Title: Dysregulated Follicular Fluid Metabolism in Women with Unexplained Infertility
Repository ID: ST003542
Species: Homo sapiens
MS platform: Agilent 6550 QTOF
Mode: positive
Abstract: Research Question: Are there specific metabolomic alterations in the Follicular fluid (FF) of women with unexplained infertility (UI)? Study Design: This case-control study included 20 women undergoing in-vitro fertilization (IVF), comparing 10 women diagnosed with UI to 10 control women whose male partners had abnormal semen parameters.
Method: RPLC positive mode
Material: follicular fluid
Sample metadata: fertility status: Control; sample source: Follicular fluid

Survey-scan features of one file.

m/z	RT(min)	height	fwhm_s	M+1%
915.5965	10.61	1.9e4	21	81
661.5187	10.61	1.9e4	21	-
836.5962	10.61	1.8e4	18	-
708.5510	10.61	1.6e4	15	-
682.5532	10.61	1.5e4	12	-
556.5170	10.61	1.5e4	15	-
931.6134	10.61	1.3e4	12	-
264.2645	10.61	1.2e4	15	-
845.5918	10.61	1.0e4	12	-
801.5543	10.61	9.9e3	18	-
892.5750	10.61	9.5e3	15	-
776.9897	10.61	8.3e3	12	-
634.4365	10.61	7.3e3	12	-
924.6489	10.66	3.8e4	19	54
884.6542	10.66	3.7e4	19	47
840.6293	10.66	3.5e4	19	52
796.6038	10.66	3.5e4	15	47
430.3727	10.66	3.4e4	21	-
697.5156	10.66	2.9e4	19	-
431.3809	10.66	2.7e4	21	-
818.5394	10.66	2.7e4	21	96
700.4773	10.66	2.7e4	19	73
774.5121	10.66	2.6e4	19	97
538.5114	10.66	2.3e4	12	-
929.6059	10.66	2.2e4	21	-
698.5057	10.66	1.9e4	15	50
973.6315	10.66	1.8e4	15	-
774.5462	10.66	1.5e4	26	-
718.1805	10.66	1.5e4	12	-
732.1960	10.66	1.2e4	12	-
937.6029	10.66	1.2e4	31	80
656.4479	10.66	9.7e3	12	-
566.4456	10.66	8.7e3	18	-
687.5330	10.66	8.4e3	15	-
889.6054	10.66	8.3e3	18	-
820.6008	10.66	7.7e3	12	-
866.6408	10.66	7.4e3	12	-
723.5277	10.72	3.4e4	18	-
840.5530	10.72	3.1e4	24	83
928.6803	10.72	2.8e4	19	58
